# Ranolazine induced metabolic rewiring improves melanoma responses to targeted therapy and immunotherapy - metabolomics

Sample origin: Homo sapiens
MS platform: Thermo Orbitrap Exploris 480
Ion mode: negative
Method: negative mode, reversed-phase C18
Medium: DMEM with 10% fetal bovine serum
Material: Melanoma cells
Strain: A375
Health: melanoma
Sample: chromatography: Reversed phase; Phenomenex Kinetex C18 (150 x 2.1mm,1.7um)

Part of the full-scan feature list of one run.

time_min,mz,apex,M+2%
2.02,104.288,4.1e5,-
2.02,100.784,4.1e5,-
2.02,145.051,2.9e5,-
2.02,101.036,2.5e5,-
2.02,100.934,4.0e5,-
2.02,443.195,4.0e5,-
2.02,405.268,3.5e5,-
2.02,435.242,3.0e5,-
2.02,389.237,2.6e5,-
2.02,185.155,2.3e5,-
2.03,353.216,5.5e5,-
2.03,357.123,5.2e5,-
2.03,551.299,3.2e5,-
2.03,455.268,2.7e5,-
2.03,171.103,2.3e5,-
2.03,371.226,1.7e5,-
2.04,425.258,5.0e5,-
2.04,470.244,4.7e5,-
2.04,270.208,4.6e5,-
2.04,351.221,4.2e5,-
2.04,438.253,4.0e5,-
2.04,375.258,3.2e5,-
2.04,445.296,3.0e5,-
2.04,461.203,2.4e5,-
2.04,219.088,2.0e5,-
2.04,429.244,1.9e5,-
2.04,421.148,5.0e5,-
2.05,285.171,2.9e5,-
2.05,345.228,1.4e5,-
2.05,221.155,1.3e5,-
2.05,387.202,9.9e4,-
2.05,175.080,9.3e4,-
2.05,489.278,4.4e5,-
2.05,420.153,1.6e5,-
2.05,849.550,1.3e5,-
2.05,236.106,1.1e5,-
2.05,422.258,1.1e5,-
2.05,325.202,9.4e4,-
2.05,119.035,7.9e4,-
2.05,155.071,7.0e4,-
2.05,180.973,6.7e4,-
2.05,345.155,6.5e4,-
2.06,289.054,3.9e5,-
2.06,387.287,3.9e5,-
2.06,504.060,2.2e5,-
2.06,395.247,1.9e5,-
2.06,351.073,1.1e5,-
2.06,248.960,9.1e4,-
2.06,955.494,8.5e4,-
2.06,99.045,6.1e4,-
2.06,273.134,5.7e4,-
2.06,180.924,5.5e4,-
2.06,408.287,5.2e4,-
2.06,339.218,5.0e4,-
2.06,433.151,1.2e5,-
2.06,439.273,1.2e5,-
2.06,365.088,1.2e5,-
2.06,481.246,9.7e4,-
2.06,101.061,8.4e4,-
2.06,99.020,8.2e4,-
2.06,357.210,7.8e4,-
2.06,241.144,7.4e4,-
2.06,97.041,7.0e4,-
2.06,425.277,6.9e4,-
2.06,367.167,6.3e4,-
2.06,132.868,5.6e4,-
2.06,786.529,5.4e4,-
2.06,275.054,4.9e4,-
2.06,401.302,3.8e5,-
2.06,917.479,2.6e5,-
2.06,429.080,1.7e5,-
2.06,450.257,1.0e5,-
2.06,461.249,9.2e4,-
2.06,359.207,6.1e4,-
2.06,97.328,5.9e4,-
2.06,242.176,5.5e4,-
2.06,253.217,5.5e4,-
2.07,571.313,1.8e5,-
2.07,296.187,1.5e5,-
2.07,444.142,1.1e5,-
2.07,566.346,1.1e5,-
2.07,256.846,1.0e5,-
2.07,341.091,8.4e4,-
2.07,421.244,7.5e4,-
2.07,271.155,7.4e4,-
2.07,317.197,6.0e4,-
2.07,423.145,5.9e4,-
2.07,94.981,5.9e4,-
2.07,403.234,5.5e4,-
2.07,85.030,5.3e4,-
2.07,719.890,5.3e4,-
2.07,229.181,3.8e5,-
2.07,289.087,2.3e5,-
2.07,174.887,1.1e5,-
2.07,728.895,1.1e5,-
2.07,736.892,1.0e5,-
2.07,155.108,9.8e4,-
2.07,229.145,8.6e4,-
2.07,237.150,8.0e4,-
2.07,405.249,7.8e4,-
2.07,121.944,6.2e4,-
2.07,301.166,5.7e4,-
2.08,957.509,2.3e5,-
2.08,315.218,1.3e5,-
2.08,349.242,1.1e5,-
2.08,214.153,9.3e4,-
2.08,457.246,8.9e4,-
2.08,587.340,6.5e4,-
2.08,195.139,6.4e4,-
2.08,368.265,5.5e4,-
2.08,201.906,3.1e5,-
2.08,482.255,1.9e5,-
2.08,431.135,1.2e5,-
2.08,391.252,1.1e5,-
2.08,281.176,9.6e4,-
2.08,957.003,9.5e4,-
2.08,944.501,9.4e4,-
2.08,286.202,8.3e4,-
2.08,412.318,8.2e4,-
2.08,355.212,6.5e4,-
2.08,391.234,6.1e4,-
2.08,548.238,6.1e4,-
2.08,475.182,5.6e4,-
2.08,810.529,5.5e4,-
2.08,197.118,5.3e4,-
2.09,445.150,1.6e5,-
2.09,445.296,1.4e5,-
2.09,225.025,1.0e5,-
2.09,225.150,9.4e4,-
2.09,446.241,7.7e4,-
2.09,788.545,7.1e4,-
2.09,126.965,6.9e4,-
2.09,262.976,5.3e4,-
2.09,387.276,5.1e4,-
2.09,502.111,4.9e4,-
2.09,240.059,3.3e5,-
2.09,431.171,1.9e5,-
2.09,445.186,1.7e5,-
2.09,473.403,1.6e5,-
2.09,224.028,1.5e5,-
2.09,291.160,1.3e5,-
2.09,211.095,8.4e4,-
2.09,915.588,7.5e4,-
2.09,756.908,7.1e4,-
2.09,459.166,6.8e4,-
2.09,449.258,6.7e4,-
2.09,138.020,6.2e4,-
2.09,99.009,5.9e4,-
2.10,347.208,1.7e5,-
2.10,956.501,1.4e5,-
2.10,437.267,1.4e5,-
2.10,911.565,7.5e4,-
2.10,373.223,7.3e4,-
2.10,114.020,6.7e4,-
2.10,93.824,6.7e4,-
2.10,87.045,5.7e4,-
2.10,585.328,5.3e5,-
2.10,861.550,3.6e5,-
2.10,554.346,2.9e5,-
2.10,540.331,2.5e5,-
2.10,655.385,2.2e5,-
2.10,366.218,2.1e5,-
2.10,227.028,1.6e5,-
2.10,463.289,1.4e5,-
2.10,463.265,1.0e5,-
2.10,521.259,9.9e4,-
2.10,535.274,9.8e4,-
2.10,449.249,9.5e4,-
2.10,343.249,6.5e4,-
2.10,251.165,5.6e4,-
2.10,118.933,5.4e4,-
2.10,453.260,5.0e4,-
2.11,283.192,3.2e5,-
2.11,106.041,2.3e5,-
2.11,119.947,2.0e5,-
2.11,875.565,1.4e5,-
2.11,422.266,1.2e5,-
2.11,347.094,1.0e5,-
2.11,301.202,9.4e4,-
2.11,331.213,8.0e4,-
2.11,327.254,8.0e4,-
2.11,358.232,6.5e4,-
2.11,128.035,6.1e4,-
2.11,166.994,5.5e4,-
2.11,887.566,4.8e5,-
2.11,163.076,1.0e5,-
2.11,71.014,6.1e4,-
2.11,472.267,5.5e4,-
2.11,359.244,9.8e4,-
2.11,397.108,9.3e4,-
2.11,470.286,5.3e4,-
2.11,733.502,5.2e4,-
2.12,366.222,4.5e5,-
2.12,357.228,2.9e5,-
2.12,277.145,2.6e5,-
2.12,389.255,2.0e5,-
2.12,419.283,1.8e5,-
2.12,286.211,1.4e5,-
2.12,462.257,1.2e5,-
2.12,340.239,1.0e5,-
2.12,93.824,8.9e4,-
2.12,144.923,8.2e4,-
2.12,97.328,8.0e4,-
2.12,231.000,7.8e4,-
2.12,423.260,5.5e4,-
2.12,385.223,5.3e4,-
2.12,497.168,8.6e4,-
2.12,223.134,7.8e4,-
2.12,165.019,7.6e4,-
2.12,194.049,6.7e4,-
2.12,295.192,5.8e4,-
2.13,720.897,3.7e5,-
2.13,459.260,2.1e5,-
2.13,287.186,6.6e4,-
2.13,401.273,5.2e4,-
2.13,397.236,7.7e4,-
2.13,342.173,7.4e4,-
2.13,557.333,6.8e4,-
2.13,533.370,5.6e4,-
2.14,341.233,2.0e5,-
2.14,533.292,9.7e4,-
2.14,207.139,7.2e4,-
2.14,448.175,6.9e4,-
2.14,68.996,6.4e4,-
2.14,129.019,5.2e4,-
2.14,428.313,3.2e5,-
2.14,219.103,2.6e5,-
2.14,641.370,2.4e5,-
2.14,848.446,1.8e5,-
2.14,287.223,1.8e5,-
2.14,191.108,1.7e5,-
2.14,382.307,1.3e5,-
2.14,297.207,9.8e4,-
2.14,406.271,7.9e4,-
2.14,503.163,7.9e4,-
2.14,431.185,7.6e4,-
2.14,217.854,6.2e4,-
2.15,83.058,6.6e5,-
2.15,366.222,6.2e5,-
2.15,435.122,5.0e5,-
2.15,227.398,3.6e5,-
2.15,815.506,3.6e5,-
2.15,83.169,2.8e5,-
2.15,361.223,1.6e5,-
2.15,390.295,1.5e5,-
2.15,312.172,1.3e5,-
2.15,351.217,1.0e5,-
2.15,427.201,1.0e5,-
2.15,423.103,9.6e4,-
2.15,85.949,9.3e4,-
2.15,446.331,8.6e4,-
2.15,341.091,8.4e4,-
2.15,641.091,7.6e4,-
2.15,874.463,7.1e4,-
2.15,257.140,6.2e4,-
2.15,103.040,5.2e4,-
2.15,421.106,4.2e5,-
2.15,473.218,3.9e5,-
2.15,459.202,2.8e5,-
2.15,313.202,1.9e5,-
2.15,375.239,1.9e5,-
2.15,404.151,1.8e5,-
2.15,437.119,1.5e5,-
2.15,305.176,1.3e5,-
2.15,594.376,1.0e5,-
2.15,422.151,9.0e4,-
2.15,109.041,6.7e4,-
2.15,585.529,6.4e4,-
2.15,180.034,5.7e4,-
2.15,251.165,5.2e4,-
2.15,785.670,5.0e4,-
2.15,721.502,5.0e5,-
2.15,847.443,3.8e5,-
2.15,901.581,2.5e5,37
2.15,832.496,1.6e5,-
2.15,420.154,1.5e5,-
2.15,829.521,1.4e5,-
2.15,169.123,1.3e5,-
2.15,97.328,1.1e5,-
2.15,805.477,9.6e4,-
2.15,534.354,7.9e4,-
2.15,612.404,6.2e4,-
2.15,385.172,5.5e4,-
2.16,93.824,1.1e5,-
2.16,242.184,1.0e5,-
2.16,299.223,2.2e5,-
2.16,161.046,1.5e5,-
2.16,389.330,1.0e5,-
2.16,706.898,8.3e4,-
2.16,301.238,7.5e4,-
2.16,324.218,7.3e4,-
2.16,185.082,6.7e4,-
2.16,399.275,6.5e4,-
2.16,387.294,6.5e4,-
2.16,548.238,6.0e4,-
2.17,307.078,5.7e5,-
2.17,339.236,4.8e5,-
2.17,417.268,4.2e5,-
2.17,451.292,4.1e5,-
2.17,404.292,2.2e5,-
2.17,722.506,1.8e5,-
2.17,435.278,1.8e5,-
2.17,377.255,1.3e5,-
2.17,355.249,1.1e5,-
2.17,565.396,9.3e4,-
2.17,341.252,9.1e4,-
2.17,187.098,9.1e4,-
2.17,449.276,8.9e4,-
2.17,387.239,8.5e4,-
2.17,873.460,8.2e4,-
2.17,367.167,7.8e4,-
2.17,134.897,6.8e4,-
2.17,168.989,6.6e4,-
2.17,365.182,4.8e4,-
2.17,227.401,5.4e5,-
2.17,289.087,4.2e5,-
2.17,463.328,3.9e5,-
2.17,573.043,3.8e5,47
2.17,222.077,3.5e5,-
2.17,524.042,2.6e5,-
2.17,546.024,2.6e5,-
2.17,896.338,2.0e5,58
2.17,122.017,1.8e5,-
2.17,570.068,1.8e5,-
2.17,604.007,1.7e5,-
2.17,585.492,1.2e5,-
2.17,555.318,1.2e5,-
2.17,587.991,1.1e5,-
2.17,67.334,1.1e5,-
2.17,481.302,9.5e4,-
2.17,431.177,8.5e4,-
2.17,131.035,6.0e4,-
2.17,373.259,5.8e4,-
2.18,526.039,2.1e5,-
2.18,548.021,1.8e5,-
2.18,381.049,1.4e5,-
2.18,572.066,1.4e5,-
2.18,758.417,9.7e4,-
2.18,368.219,9.2e4,-
2.18,453.287,8.0e4,-
2.18,269.249,6.3e4,-
2.18,627.983,8.0e4,-
2.18,312.226,7.3e4,-
2.18,590.268,4.9e4,-
2.19,253.181,1.6e5,-
2.19,241.217,1.3e5,-
2.19,470.286,8.4e4,-
2.19,308.198,8.2e4,-
2.19,472.267,8.1e4,-
2.19,267.197,8.1e4,-
2.19,357.247,3.7e5,-
2.19,509.261,1.7e5,-
2.19,439.256,1.3e5,-
2.19,757.915,9.8e4,-
2.19,422.150,5.5e4,-
2.20,343.267,5.6e5,-
2.20,330.265,2.6e5,-
2.20,311.223,2.5e5,-
2.20,839.487,2.3e5,-
2.20,325.257,2.3e5,-
2.20,361.278,2.0e5,-
2.20,316.249,1.9e5,-
2.20,287.071,1.7e5,-
2.20,392.292,1.3e5,-
2.20,97.328,1.3e5,-
2.20,618.485,1.2e5,-
2.20,93.824,1.1e5,-
2.20,351.188,8.1e4,-
2.20,327.254,6.2e4,-
2.20,86.025,5.9e4,-
2.20,405.286,6.4e5,66
2.20,426.877,3.2e5,-
2.20,507.166,2.6e5,-
2.20,521.182,2.2e5,-
2.20,432.868,2.0e5,-
2.20,404.255,1.5e5,-
2.20,381.241,1.3e5,-
2.20,478.873,1.2e5,-
2.20,490.892,1.1e5,-
2.20,309.207,9.2e4,-
2.20,612.404,9.1e4,-
2.20,593.391,8.8e4,-
2.20,367.168,8.7e4,-
2.20,914.584,8.1e4,-
2.20,422.302,5.8e4,-
2.20,121.944,5.7e4,-
2.20,419.301,5.7e4,-
2.20,126.965,5.5e4,-
2.20,428.874,6.5e5,-
2.20,241.181,5.5e5,-
2.20,327.218,4.2e5,-
2.20,430.871,4.1e5,-
2.20,474.879,3.7e5,-
2.20,476.876,3.1e5,-
2.20,318.905,2.4e5,-
2.20,472.882,2.3e5,-
2.20,316.908,1.9e5,-
2.20,491.869,1.7e5,-
2.20,488.895,1.5e5,-
2.20,320.902,1.2e5,-
